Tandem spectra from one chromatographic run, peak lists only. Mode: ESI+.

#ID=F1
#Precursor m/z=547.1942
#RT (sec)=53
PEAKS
337.106 [100]  338.104 [28]  233.081 [24]  338.059 [10]  339.112 [7]
239.017 [6]  427.130 [5]  247.945 [4]  526.997 [4]  365.130 [4]

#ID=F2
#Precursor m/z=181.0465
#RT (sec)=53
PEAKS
181.050 [100]  149.060 [17]  177.982 [12]  93.073 [10]  141.964 [10]
134.107 [8]

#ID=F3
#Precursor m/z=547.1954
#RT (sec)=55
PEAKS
337.106 [100]  233.084 [18]  338.110 [10]  338.046 [7]  99.080 [5]
365.158 [4]  469.248 [4]  235.106 [4]  234.083 [4]  337.008 [3]

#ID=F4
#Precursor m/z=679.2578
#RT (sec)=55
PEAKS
365.134 [100]  337.102 [75]  366.142 [37]  338.113 [10]  337.044 [6]
243.096 [5]  281.132 [5]  338.075 [5]  157.091 [4]  164.071 [3]

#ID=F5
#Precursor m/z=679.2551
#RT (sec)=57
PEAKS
365.140 [100]  337.103 [56]  366.140 [23]  338.120 [9]  338.088 [8]
367.150 [6]  339.109 [5]  366.083 [4]  261.111 [3]  163.071 [3]

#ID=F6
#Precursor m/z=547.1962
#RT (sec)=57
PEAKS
337.108 [100]  338.113 [13]  233.074 [11]  339.118 [6]  319.235 [5]
373.107 [4]  157.088 [4]  411.929 [3]  531.132 [3]  313.119 [3]

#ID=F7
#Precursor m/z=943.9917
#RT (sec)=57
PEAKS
944.002 [100]  940.972 [13]  604.086 [10]  641.926 [9]  211.099 [9]
908.091 [7]  655.970 [6]  812.634 [6]  322.063 [6]  653.296 [6]

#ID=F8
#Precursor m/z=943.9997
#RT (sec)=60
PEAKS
256.983 [100]  545.934 [98]  322.874 [91]  480.480 [81]  424.490 [79]
566.874 [74]  721.012 [67]  657.989 [63]  701.325 [60]  345.098 [58]

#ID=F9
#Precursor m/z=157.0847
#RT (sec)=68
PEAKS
157.082 [100]  99.079 [18]  141.084 [5]

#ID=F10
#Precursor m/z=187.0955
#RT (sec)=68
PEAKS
187.092 [100]  127.078 [42]  169.087 [31]  141.096 [25]  101.094 [21]
99.892 [19]  145.020 [18]  99.081 [15]

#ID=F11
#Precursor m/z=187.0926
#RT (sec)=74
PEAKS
187.095 [100]  169.086 [16]  168.076 [10]  111.041 [9]

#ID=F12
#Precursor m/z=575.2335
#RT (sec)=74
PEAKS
337.105 [100]  365.130 [61]  338.105 [42]  233.071 [24]  261.106 [24]
337.052 [22]  367.120 [14]  363.092 [12]  366.148 [12]  393.290 [12]

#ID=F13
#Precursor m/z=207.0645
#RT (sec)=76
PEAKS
105.035 [100]  205.005 [37]  161.002 [33]  144.987 [31]  179.010 [18]

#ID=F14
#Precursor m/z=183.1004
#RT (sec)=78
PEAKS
183.099 [100]  159.970 [36]  125.063 [15]  107.084 [14]  97.968 [13]
167.065 [12]  165.089 [11]  89.925 [10]  111.085 [9]  125.962 [3]

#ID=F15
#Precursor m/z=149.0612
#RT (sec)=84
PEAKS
149.060 [100]  105.039 [18]  90.900 [4]

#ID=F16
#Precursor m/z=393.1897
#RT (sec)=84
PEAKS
233.083 [100]  234.080 [34]  235.092 [13]  233.050 [13]  183.102 [12]
209.088 [12]  329.124 [10]  346.152 [8]  215.026 [7]  234.053 [7]

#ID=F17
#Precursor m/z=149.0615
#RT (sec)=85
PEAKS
149.058 [100]  105.039 [12]

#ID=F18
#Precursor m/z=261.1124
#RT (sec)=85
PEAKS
261.111 [100]  243.026 [14]  143.111 [12]  143.088 [12]  142.940 [11]
217.021 [4]  198.926 [3]

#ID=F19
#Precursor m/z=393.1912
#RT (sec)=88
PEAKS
233.077 [100]  183.101 [33]  235.049 [28]  181.090 [23]  127.071 [20]
231.139 [17]  329.184 [17]  265.077 [17]  232.942 [14]  234.084 [6]

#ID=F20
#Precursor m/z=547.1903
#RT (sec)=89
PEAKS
337.104 [100]  338.100 [17]  233.081 [10]  233.017 [8]  339.105 [8]
355.123 [7]  336.185 [7]  337.014 [7]  336.971 [6]  435.939 [6]

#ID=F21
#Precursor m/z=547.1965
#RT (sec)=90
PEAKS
337.103 [100]  338.112 [25]  233.085 [23]  307.122 [9]  337.040 [7]
180.937 [7]  387.122 [7]  183.105 [7]  233.060 [6]  388.097 [6]

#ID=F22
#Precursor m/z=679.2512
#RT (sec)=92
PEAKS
365.136 [100]  337.107 [58]  366.139 [25]  338.108 [19]  365.055 [5]
295.083 [4]  221.934 [4]  338.041 [4]  243.104 [3]  367.126 [3]

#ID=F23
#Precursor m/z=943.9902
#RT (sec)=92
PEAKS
943.997 [100]  377.875 [15]  453.145 [14]  528.909 [14]  251.044 [12]
795.114 [12]  454.932 [11]  649.678 [11]  225.119 [10]  555.849 [10]

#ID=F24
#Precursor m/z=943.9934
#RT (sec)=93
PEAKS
943.996 [100]  407.033 [13]  239.094 [13]  508.506 [12]  449.941 [11]
319.129 [9]  480.460 [8]  789.965 [8]  747.143 [8]  900.235 [7]

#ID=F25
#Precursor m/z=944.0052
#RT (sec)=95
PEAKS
944.010 [100]  297.067 [14]  591.003 [13]  205.050 [13]  769.980 [12]
291.100 [11]  315.156 [10]  678.938 [9]  251.098 [9]  657.934 [8]

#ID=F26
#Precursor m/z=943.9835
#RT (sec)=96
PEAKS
943.977 [100]  251.085 [18]  337.092 [15]  207.020 [14]  493.340 [14]
233.067 [14]  783.009 [12]  365.077 [11]  338.084 [11]  448.101 [11]

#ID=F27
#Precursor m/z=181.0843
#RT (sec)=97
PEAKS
181.083 [100]  157.089 [5]  137.047 [3]  113.950 [2]  159.963 [2]

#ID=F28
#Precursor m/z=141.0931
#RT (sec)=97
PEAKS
141.093 [100]  95.078 [23]  97.053 [19]  125.018 [19]  98.864 [5]

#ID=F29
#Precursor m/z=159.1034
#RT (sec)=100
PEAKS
141.094 [100]  113.090 [25]

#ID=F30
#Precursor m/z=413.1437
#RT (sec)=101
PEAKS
221.010 [100]  252.096 [77]  241.124 [59]  253.107 [58]  411.135 [55]
341.962 [50]  303.056 [47]  251.039 [42]  273.074 [38]  251.112 [21]

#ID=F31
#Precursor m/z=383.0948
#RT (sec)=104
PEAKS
222.049 [100]  331.220 [93]  119.081 [89]  223.070 [88]  357.126 [88]
226.122 [85]  225.111 [82]  345.134 [82]  234.082 [81]  215.063 [70]

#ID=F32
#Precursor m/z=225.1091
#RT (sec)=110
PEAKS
225.109 [100]  125.072 [11]  182.087 [10]  119.052 [10]  207.036 [7]
215.051 [6]

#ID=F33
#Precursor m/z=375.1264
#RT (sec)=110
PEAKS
375.128 [100]  149.043 [21]  298.071 [19]  273.080 [16]  105.039 [14]
177.051 [13]  358.136 [13]  346.043 [12]  373.206 [12]  315.134 [11]

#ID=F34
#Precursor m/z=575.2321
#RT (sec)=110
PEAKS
337.104 [100]  338.106 [43]  365.143 [35]  366.132 [26]  261.110 [20]
233.067 [19]  365.093 [17]  366.047 [15]  337.056 [13]  486.148 [13]

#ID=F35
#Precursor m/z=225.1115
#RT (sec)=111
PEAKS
225.110 [100]  155.109 [26]  197.073 [22]  223.086 [9]  149.080 [7]

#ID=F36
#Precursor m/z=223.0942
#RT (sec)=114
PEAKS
223.093 [100]  177.986 [5]  190.812 [1]

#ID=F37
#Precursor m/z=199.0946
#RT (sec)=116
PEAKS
183.106 [100]  181.088 [53]  115.067 [40]  155.092 [37]  92.050 [31]
139.073 [27]

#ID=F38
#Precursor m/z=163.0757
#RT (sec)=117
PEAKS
163.078 [100]  82.018 [27]  107.088 [17]

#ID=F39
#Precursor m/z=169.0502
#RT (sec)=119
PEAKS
169.054 [100]  141.056 [26]  126.025 [12]  96.057 [11]  109.032 [11]
151.076 [9]

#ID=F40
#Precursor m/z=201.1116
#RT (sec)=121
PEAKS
201.110 [100]  183.101 [20]  155.107 [14]  165.061 [11]  141.029 [9]
137.096 [9]  121.103 [9]  183.072 [8]  125.065 [7]  104.084 [6]

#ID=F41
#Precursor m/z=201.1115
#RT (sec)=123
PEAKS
183.105 [100]  156.074 [76]  182.083 [59]  157.091 [49]  167.060 [41]
165.075 [41]  183.149 [40]  184.113 [30]

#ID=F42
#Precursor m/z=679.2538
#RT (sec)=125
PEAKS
365.135 [100]  337.103 [51]  366.142 [25]  338.110 [8]  366.089 [6]
365.044 [5]  337.044 [5]  360.102 [4]  338.084 [4]  301.086 [3]

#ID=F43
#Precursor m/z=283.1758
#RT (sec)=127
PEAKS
133.094 [100]  253.096 [93]  247.248 [87]  89.044 [65]  169.050 [62]
111.123 [61]  209.193 [55]  221.131 [53]  265.141 [53]  273.113 [49]

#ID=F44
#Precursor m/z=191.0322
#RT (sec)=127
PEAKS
173.116 [100]

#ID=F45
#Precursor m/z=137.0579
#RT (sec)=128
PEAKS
137.062 [100]  137.105 [11]

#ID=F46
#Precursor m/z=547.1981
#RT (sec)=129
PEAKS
337.107 [100]  338.096 [17]  233.080 [12]  296.000 [5]  265.987 [5]
365.131 [4]  349.119 [4]  259.081 [4]  404.954 [4]  185.050 [4]

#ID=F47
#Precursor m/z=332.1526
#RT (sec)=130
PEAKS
149.061 [100]  150.063 [22]  167.068 [20]  137.060 [13]  304.135 [11]
203.039 [10]  138.065 [10]  197.085 [9]  221.071 [9]  186.071 [8]

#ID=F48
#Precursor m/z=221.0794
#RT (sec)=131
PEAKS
221.081 [100]  111.081 [6]  151.042 [4]  184.037 [4]

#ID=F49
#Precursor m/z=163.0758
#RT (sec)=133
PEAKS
163.073 [100]  99.017 [12]  97.105 [11]  105.037 [10]  105.083 [6]
121.120 [5]

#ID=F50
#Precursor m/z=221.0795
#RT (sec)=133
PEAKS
221.080 [100]  136.111 [4]  169.078 [3]  121.084 [3]  87.047 [3]
105.038 [3]  204.132 [3]  218.952 [3]  129.101 [2]  185.116 [2]

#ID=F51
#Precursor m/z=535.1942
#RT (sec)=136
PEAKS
337.096 [100]  351.134 [30]  337.047 [24]  338.114 [21]  323.148 [16]
241.070 [12]  365.145 [12]  259.051 [11]  368.155 [11]  353.126 [11]

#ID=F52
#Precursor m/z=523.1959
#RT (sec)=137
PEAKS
337.107 [100]  338.097 [23]  251.121 [21]  195.104 [17]  209.078 [13]
230.063 [12]  341.035 [11]  365.153 [10]  208.808 [10]  365.112 [10]

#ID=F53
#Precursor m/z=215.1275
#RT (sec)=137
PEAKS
215.124 [100]  139.083 [21]  157.076 [16]  95.087 [14]  173.071 [12]
197.129 [11]  97.991 [10]  196.079 [10]  167.070 [10]  111.067 [8]

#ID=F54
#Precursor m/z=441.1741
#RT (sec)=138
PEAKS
441.172 [100]  251.122 [27]  167.073 [12]  241.138 [11]  439.212 [10]
201.052 [9]  225.108 [9]  248.063 [8]  264.110 [8]  267.058 [8]

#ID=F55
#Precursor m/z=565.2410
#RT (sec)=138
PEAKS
251.125 [100]  337.111 [18]  252.133 [15]  365.149 [7]  385.172 [4]
253.140 [3]  251.033 [3]  337.057 [3]  337.149 [3]  338.121 [3]

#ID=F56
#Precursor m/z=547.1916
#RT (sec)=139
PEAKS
337.109 [100]  233.075 [23]  338.109 [15]  365.137 [11]  337.025 [9]
251.086 [6]  339.111 [5]  443.134 [5]  283.111 [5]  307.096 [5]

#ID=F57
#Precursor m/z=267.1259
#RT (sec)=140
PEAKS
175.111 [100]  169.095 [93]  249.111 [93]  189.058 [88]  251.170 [74]
162.092 [69]  240.219 [69]  119.077 [67]  261.050 [64]  223.092 [60]

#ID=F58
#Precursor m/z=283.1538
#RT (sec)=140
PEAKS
265.109 [100]  265.250 [82]  237.104 [71]  125.141 [65]  281.135 [58]
266.266 [55]  122.030 [55]  153.131 [53]  143.116 [50]  149.136 [49]

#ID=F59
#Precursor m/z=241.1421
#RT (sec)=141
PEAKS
241.142 [100]  83.053 [7]  223.120 [7]  167.104 [7]  164.065 [6]
183.067 [6]  225.114 [6]  165.095 [5]  222.056 [5]  145.008 [5]

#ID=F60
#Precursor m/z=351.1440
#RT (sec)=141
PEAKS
349.185 [100]  315.127 [64]  351.143 [48]  333.137 [43]  283.094 [34]
315.100 [33]  239.093 [21]  333.106 [21]  316.122 [20]  303.124 [16]

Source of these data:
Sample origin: Homo sapiens
MS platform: maXis
Study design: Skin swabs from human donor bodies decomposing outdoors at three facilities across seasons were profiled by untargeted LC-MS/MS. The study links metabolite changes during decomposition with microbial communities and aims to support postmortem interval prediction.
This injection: extract: 80% methanol; material: skin swab; treatment: decomposition of donor body outdoors; clinical group: deceased; method: reverse phase C18, positive ESI, maXis II
Data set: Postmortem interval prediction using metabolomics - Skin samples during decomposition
